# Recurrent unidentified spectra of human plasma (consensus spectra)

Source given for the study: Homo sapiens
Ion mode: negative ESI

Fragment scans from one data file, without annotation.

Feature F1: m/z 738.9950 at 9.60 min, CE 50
372.991 999
398.971 599
121.029 100
373.995 90
477.017 60
267.024 49
399.974 45
165.018 32

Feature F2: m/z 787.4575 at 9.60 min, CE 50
83.051 999
230.152 805
229.168 678
169.099 460
86.026 402
187.110 399
339.204 297
340.188 282
400.257 268
168.115 223
85.042 194
212.141 184
170.083 150
186.126 146
126.057 138
210.126 126
399.273 126
255.147 125
143.120 107
81.036 97
338.221 87
151.088 85
382.247 80
357.216 66
297.147 56
174.957 54
238.121 53
256.131 47
211.157 41
231.155 41
200.141 40
213.089 38
84.054 37
194.094 36
213.125 36
380.232 35

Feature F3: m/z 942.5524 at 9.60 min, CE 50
187.110 999
83.052 846
357.215 332
297.147 323
169.100 236
143.120 200
474.294 151
213.089 148
128.037 146
81.036 142
339.205 95
456.283 91
151.089 87
286.178 79
185.058 70
168.115 70
229.168 68
268.167 63
265.131 56
170.083 56
85.042 55
126.057 52
186.126 52
188.113 49
212.142 47
358.219 45
644.400 42
304.189 40
340.189 39
253.157 35
141.068 33
382.248 33
313.226 28
144.068 27
137.073 25
400.257 24

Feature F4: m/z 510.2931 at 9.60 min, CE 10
510.292 999
112.985 23
178.234 13

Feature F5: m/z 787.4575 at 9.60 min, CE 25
741.451 999
742.453 258
340.189 92
400.257 91
510.293 82
570.362 63
339.204 30
680.396 26
242.944 21

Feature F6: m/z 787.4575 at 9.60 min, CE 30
741.451 999
340.188 575
400.257 478
510.293 317
742.454 286
570.362 276
339.204 200
256.131 104
426.236 96
680.398 83
401.260 70
341.191 56
383.230 56
571.365 52
357.213 51
511.296 44
527.320 44
170.083 43
509.310 41
230.152 41
553.336 36
723.443 35

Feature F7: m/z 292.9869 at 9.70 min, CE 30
89.025 999
157.012 158
112.986 94
224.938 45
180.912 36
68.996 30
156.999 27
152.917 23
156.895 22

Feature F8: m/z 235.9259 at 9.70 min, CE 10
145.930 999
101.941 300
235.926 160
166.924 29
190.928 23

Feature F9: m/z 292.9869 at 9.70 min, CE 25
89.025 999
157.012 411
112.986 136
224.939 64
180.912 60
156.895 39
246.920 30
57.976 25
219.898 25
264.930 24
178.920 22
90.028 22
248.923 21

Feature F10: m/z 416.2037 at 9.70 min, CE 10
416.203 999
247.037 11
178.232 7

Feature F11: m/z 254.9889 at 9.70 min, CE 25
187.001 999
121.029 452
161.022 262
210.999 62
188.004 61
210.925 59
254.989 48
122.032 29
167.009 22

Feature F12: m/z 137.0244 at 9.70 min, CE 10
137.024 999
93.034 359
